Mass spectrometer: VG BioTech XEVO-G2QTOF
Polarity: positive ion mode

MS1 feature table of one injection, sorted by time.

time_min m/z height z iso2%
11.01 732.139 3.0e2 - -
11.01 195.124 2.9e2 - -
11.01 197.118 2.6e2 - -
11.01 377.335 2.6e2 - -
11.01 333.302 2.2e2 - -
11.01 151.094 2.1e2 - -
11.01 291.188 1.7e2 - -
11.01 184.131 1.3e2 - -
11.03 335.191 4.1e2 - -
11.03 236.141 2.9e2 - -
11.03 354.405 2.4e2 - -
11.03 397.235 2.3e2 - -
11.03 361.197 1.9e2 - -
11.03 419.314 1.7e2 - -
11.03 139.988 1.7e2 - -
11.03 349.180 1.5e2 - -
11.03 353.207 1.5e2 - -
11.03 311.153 1.2e2 - -
11.04 265.252 2.7e2 - -
11.04 110.019 2.5e2 - -
11.04 255.231 2.5e2 - -
11.04 170.096 2.5e2 - -
11.04 200.163 2.1e2 - -
11.04 723.474 2.1e2 - -
11.04 242.286 2.0e2 - -
11.04 155.106 1.4e2 - -
11.06 356.350 3.5e2 - -
11.06 136.020 2.4e2 - -
11.06 611.310 2.3e2 - -
11.06 443.220 1.9e2 - -
11.06 415.292 1.8e2 - -
11.06 371.244 1.4e2 - -
11.06 103.955 1.3e2 - -
11.06 207.135 1.2e2 - -
11.08 279.230 3.4e2 - -
11.08 365.172 1.2e2 - -
11.09 611.322 2.8e2 - -
11.09 284.271 1.8e2 - -
11.09 415.189 1.4e2 - -
11.09 189.965 1.3e2 - -
11.13 391.286 3.7e2 - -
11.13 112.084 3.0e2 - -
11.13 343.229 1.5e2 - -
11.13 140.107 1.4e2 - -
11.14 200.165 4.0e2 - -
11.14 251.185 2.8e2 - -
11.14 504.297 1.7e2 - -
11.14 587.326 1.6e2 - -
11.14 601.404 1.3e2 - -
11.14 611.337 1.2e2 - -
11.16 130.160 3.8e2 - -
11.16 289.144 3.8e2 - -
11.16 353.209 2.3e2 - -
11.17 801.447 4.2e2 1 -
11.17 289.141 3.7e2 - -
11.17 825.534 2.7e2 - -
11.17 293.209 1.6e2 - -
11.18 207.159 3.7e2 - -
11.18 672.527 3.2e2 - -
11.18 226.183 3.0e2 1 -
11.18 112.016 2.8e2 - -
11.18 693.447 2.5e2 - -
11.18 198.148 2.1e2 - -
11.18 351.188 1.7e2 - -
11.20 281.243 3.9e2 - -
11.20 605.405 3.1e2 - -
11.20 737.476 2.1e2 - -
11.20 184.133 1.9e2 - -
11.20 235.170 1.8e2 - -
11.20 233.083 1.3e2 - -
11.20 487.307 1.3e2 - -
11.21 517.352 4.2e2 - -
11.21 649.423 3.6e2 - -
11.21 561.376 2.6e2 - -
11.21 200.169 2.5e2 - -
11.21 169.085 2.4e2 - -
11.21 397.160 1.8e2 - -
11.21 184.985 1.7e2 - -
11.21 767.496 1.5e2 - -
11.21 693.469 1.4e2 - -
11.21 415.180 1.3e2 - -
11.22 335.191 3.1e2 - -
11.22 496.423 3.0e2 - -
11.22 616.396 2.4e2 - -
11.22 237.144 1.8e2 - -
11.26 70.065 1.7e2 - -
11.26 195.119 1.7e2 - -
11.26 140.104 1.5e2 - -
11.27 130.157 4.2e2 - -
11.27 242.284 3.0e2 - -
11.27 347.181 2.0e2 - -
11.27 136.024 1.6e2 - -
11.28 275.121 2.0e2 - -
11.28 781.511 1.5e2 - -
11.28 100.074 1.3e2 - -
11.28 114.091 1.2e2 - -
11.29 354.407 4.2e2 - -
11.29 171.151 3.5e2 - -
11.29 326.379 1.7e2 - -
11.29 179.062 1.3e2 - -
11.31 381.241 4.0e2 - -
11.31 289.136 3.9e2 - -
11.31 565.149 3.2e2 - -
11.31 616.408 2.6e2 - -
11.31 662.403 1.8e2 - -
11.31 315.198 1.8e2 - -
11.31 236.146 1.6e2 - -
11.31 532.324 1.6e2 - -
11.31 295.232 1.5e2 - -
11.31 869.565 1.4e2 - -
11.31 767.476 1.2e2 - -
11.32 617.425 2.0e2 - -
11.32 202.176 2.0e2 - -
11.32 353.197 1.3e2 - -
11.32 413.184 1.2e2 - -
11.33 135.079 3.6e2 - -
11.33 829.476 3.6e2 - -
11.33 236.142 3.6e2 - -
11.33 399.192 1.8e2 - -
11.33 234.966 1.8e2 - -
11.33 158.124 1.7e2 - -
11.33 587.329 1.6e2 - -
11.33 102.075 1.6e2 - -
11.33 423.315 1.4e2 - -
11.35 367.187 3.0e2 - -
11.35 600.419 2.5e2 - -
11.35 424.306 1.6e2 - -
11.35 159.118 1.4e2 - -
11.35 365.180 1.3e2 - -
11.38 570.365 1.8e2 - -
11.38 615.408 1.3e2 - -
11.40 349.169 1.9e2 - -
11.40 279.087 1.9e2 - -
11.41 829.492 3.3e2 1 20
11.41 609.316 2.6e2 - -
11.41 655.267 1.3e2 - -
11.42 191.964 1.2e2 - -
11.44 284.335 1.6e2 - -
11.44 633.108 1.6e2 - -
11.44 247.115 1.2e2 - -
11.45 86.079 1.6e2 - -
11.45 369.205 1.4e2 - -
11.46 233.075 2.1e2 - -
11.46 381.164 1.9e2 - -
11.46 347.184 1.8e2 - -
11.46 100.077 1.5e2 - -
11.46 321.121 1.4e2 - -
11.47 202.179 4.2e2 - -
11.47 254.153 2.9e2 - -
11.47 1029.677 2.8e2 - -
11.47 242.286 1.7e2 - -
11.47 365.155 1.6e2 - -
11.47 556.836 1.5e2 - -
11.51 167.033 4.2e2 - -
11.51 279.165 3.7e2 - -
11.51 675.449 1.6e2 - -
11.51 491.788 1.4e2 - -
11.51 503.340 1.3e2 - -
11.51 355.414 1.2e2 - -
11.51 545.870 1.2e2 - -
11.51 877.642 1.2e2 - -
11.51 136.024 1.1e2 - -
11.53 479.826 4.2e2 - -
11.53 535.318 4.1e2 - -
11.53 810.572 3.6e2 - -
11.53 371.316 3.2e2 - -
11.53 920.695 3.0e2 - -
11.53 767.500 2.8e2 1 -
11.53 534.332 2.7e2 - -
11.53 631.121 1.9e2 - -
11.53 369.192 1.5e2 - -
11.53 610.176 1.4e2 - -
11.54 534.824 2.7e2 - -
11.54 832.624 2.0e2 1 -
11.54 943.599 1.8e2 - -
11.54 493.326 1.2e2 - -
11.56 723.489 3.7e2 1 -
11.56 986.635 3.3e2 - -
11.56 789.600 2.3e2 - -
11.56 943.645 2.2e2 - -
11.56 788.587 1.8e2 - -
11.56 587.393 1.5e2 - -
11.56 635.414 1.5e2 - -
11.58 700.554 3.5e2 - -
11.58 788.617 3.2e2 - -
11.58 502.349 3.0e2 - -
11.58 613.496 2.6e2 - -
11.58 556.335 2.3e2 - -
11.58 182.190 2.3e2 - -
11.58 877.675 1.2e2 - -
11.60 700.565 4.0e2 - -
11.60 722.509 3.9e2 - -
11.60 821.406 3.0e2 - -
11.60 723.474 3.0e2 - -
11.60 761.397 2.8e2 - -
11.60 680.363 2.7e2 - -
11.60 781.380 1.9e2 - -
11.60 321.138 1.3e2 - -
11.60 543.371 1.2e2 - -
11.64 741.358 3.7e2 - -
11.64 363.150 3.4e2 - -
11.64 233.080 3.0e2 - -
11.64 490.802 1.9e2 - -
11.64 419.371 1.4e2 - -
11.64 170.101 1.2e2 - -
11.65 170.091 2.1e2 - -
11.65 546.364 1.9e2 1 -
11.65 189.959 1.6e2 - -
11.65 202.172 1.1e2 - -
11.67 441.260 1.6e2 - -
11.67 526.223 1.4e2 - -
11.68 367.192 3.1e2 - -
11.68 198.152 1.6e2 - -
11.68 234.965 1.6e2 - -
11.68 143.123 1.4e2 - -
11.69 349.170 3.7e2 - -
11.69 170.095 2.8e2 - -
11.69 199.180 2.1e2 - -
11.69 254.160 1.9e2 - -
11.69 275.128 1.8e2 - -
11.70 240.160 3.7e2 - -
11.70 353.198 2.0e2 - -
11.70 187.125 1.8e2 - -
11.70 837.526 1.4e2 - -
11.70 158.154 1.4e2 - -
11.70 634.429 1.4e2 - -
11.71 135.079 2.5e2 - -
11.71 86.080 1.6e2 - -
11.71 284.334 1.6e2 - -
11.71 943.619 1.5e2 - -
11.72 202.182 3.4e2 - -
11.72 526.232 3.3e2 - -
11.72 941.651 2.6e2 - -
11.72 420.318 1.9e2 - -
11.72 425.164 1.4e2 - -
11.72 527.243 1.4e2 - -
11.72 441.294 1.4e2 - -
11.72 731.126 1.3e2 - -
11.72 121.065 1.2e2 - -
11.73 633.446 3.7e2 - -
11.73 112.088 3.4e2 - -
11.73 429.241 2.6e2 - -
11.73 143.125 2.4e2 - -
11.73 210.151 1.4e2 - -
11.73 722.472 1.3e2 - -
11.74 365.167 3.7e2 - -
11.74 427.157 1.5e2 - -
11.74 129.109 1.2e2 - -
11.77 279.098 1.9e2 - -
11.77 383.180 1.7e2 - -
11.77 336.202 1.2e2 - -
11.79 200.164 2.2e2 - -
11.79 122.925 1.8e2 - -
11.79 353.215 1.4e2 - -
11.80 289.147 4.4e2 - -
11.80 254.150 2.6e2 - -
11.80 355.412 1.7e2 - -
11.81 112.085 2.7e2 - -
11.81 102.071 1.3e2 - -
11.82 254.154 3.0e2 - -
11.82 347.178 1.8e2 - -
11.83 633.426 1.9e2 - -
11.83 441.254 1.2e2 - -
11.83 731.134 1.1e2 - -
11.85 747.389 3.6e2 - -
11.85 708.370 3.5e2 - -
11.85 809.408 2.9e2 1 -
11.85 809.547 2.5e2 - -
11.85 681.338 2.1e2 - -
11.85 275.124 2.0e2 - -
11.85 820.589 1.9e2 - -
11.85 527.228 1.7e2 - -
11.86 708.395 3.1e2 - -
11.86 353.209 2.0e2 - -
11.86 781.417 1.8e2 - -
11.86 231.103 1.4e2 - -
11.88 226.179 3.3e2 - -
11.88 897.452 2.2e2 - -
11.88 821.441 1.4e2 - -
11.88 749.400 1.2e2 - -
11.91 365.164 2.3e2 - -
11.91 1014.675 1.9e2 - -
11.91 191.963 1.6e2 - -
11.92 1057.692 2.1e2 - -
11.92 971.637 1.8e2 - -
11.92 471.294 1.5e2 - -
11.92 350.178 1.4e2 - -
11.92 187.123 1.1e2 - -
11.94 494.338 2.2e2 - -
11.94 429.241 2.1e2 - -
11.94 326.376 1.5e2 - -
11.94 633.445 1.2e2 - -
11.95 171.148 3.8e2 - -
11.95 570.346 3.2e2 - -
11.95 399.194 1.8e2 - -
11.95 1014.694 1.6e2 - -
11.95 571.343 1.4e2 - -
11.96 925.648 4.0e2 1 44
11.96 839.577 2.4e2 - -
11.96 772.629 1.9e2 - -
11.96 233.081 1.9e2 - -
11.96 379.155 1.5e2 - -
11.96 199.177 1.2e2 - -
11.97 926.626 4.2e2 - -
11.97 837.547 3.6e2 - -
11.97 515.855 2.8e2 - -
11.97 816.623 2.7e2 - -
11.97 927.614 2.5e2 - -
11.97 493.845 2.5e2 - -
11.97 505.300 2.2e2 - -
11.97 246.119 2.2e2 - -
11.97 549.344 1.9e2 - -
11.97 242.280 1.8e2 - -
11.97 279.090 1.7e2 - -
11.97 860.665 1.6e2 - -
11.97 549.322 1.6e2 - -
11.97 592.366 1.5e2 - -
11.97 485.326 1.4e2 - -
11.97 114.089 1.4e2 - -
11.99 813.482 3.4e2 - -
11.99 537.867 2.5e2 2 -
11.99 765.500 2.0e2 - -
11.99 236.140 2.0e2 - -
11.99 122.921 1.7e2 - -
11.99 570.848 1.7e2 - -
11.99 369.195 1.5e2 - -
11.99 527.817 1.4e2 - -
11.99 363.167 1.2e2 - -
12.00 684.556 3.9e2 - -
12.00 573.420 3.8e2 1 29
12.00 706.504 2.9e2 - -
12.00 363.158 2.7e2 - -
12.00 881.627 2.6e2 - -
12.00 200.162 2.3e2 - -
12.00 482.803 1.5e2 - -
12.00 794.572 1.3e2 - -
12.00 111.091 1.2e2 - -
12.04 231.099 2.4e2 - -
12.04 596.502 2.3e2 - -
12.04 391.282 2.0e2 - -
12.04 505.308 1.5e2 - -
12.05 353.202 2.4e2 - -
12.05 200.168 1.8e2 - -
12.05 861.662 1.3e2 - -
12.06 290.146 1.9e2 - -
12.06 707.498 1.6e2 1 -
12.06 111.019 1.4e2 - -
12.06 633.419 1.2e2 - -
12.07 225.165 3.2e2 - -
12.07 187.127 1.9e2 - -
12.07 375.207 1.2e2 - -
12.07 336.205 1.2e2 - -
12.08 441.328 4.0e2 - -
12.08 750.530 3.3e2 - -
12.08 529.398 3.3e2 - -
12.08 337.213 1.9e2 - -
12.08 429.234 1.9e2 - -
12.08 103.131 1.8e2 - -
12.08 198.146 1.7e2 - -
12.08 170.095 1.7e2 - -
12.08 573.394 1.4e2 - -
12.08 428.996 1.3e2 - -
12.09 399.186 1.6e2 - -
12.09 530.394 1.3e2 - -
12.09 149.021 1.2e2 - -
12.10 427.378 4.3e2 - -
12.10 353.208 2.2e2 - -
12.10 526.836 1.5e2 - -
12.10 207.156 1.2e2 - -
12.10 251.188 1.2e2 - -
12.11 367.192 3.0e2 - -
12.11 466.329 2.2e2 - -
12.11 466.347 2.1e2 - -
12.11 399.197 2.0e2 - -
12.11 574.412 1.9e2 - -
12.11 284.333 1.5e2 - -
12.12 122.923 2.8e2 - -
12.12 207.160 2.5e2 - -
12.12 925.596 2.4e2 - -
12.12 428.375 2.0e2 - -
12.12 321.136 1.2e2 - -
12.13 365.170 3.5e2 - -
12.13 202.181 3.3e2 - -
12.13 347.177 1.8e2 - -
12.13 191.961 1.4e2 - -
12.13 182.185 1.3e2 - -
12.14 233.072 2.2e2 - -
12.14 383.182 1.4e2 - -
12.14 355.410 1.3e2 - -
12.17 279.095 1.7e2 - -
12.19 234.959 3.2e2 - -
12.19 815.493 2.6e2 1 -
12.20 367.183 3.2e2 - -
12.20 789.493 2.0e2 - -
12.20 354.418 1.9e2 - -
12.21 226.181 2.7e2 - -
12.21 236.140 2.6e2 - -
12.21 334.048 1.5e2 - -
12.21 273.115 1.2e2 - -
12.21 565.151 1.2e2 - -
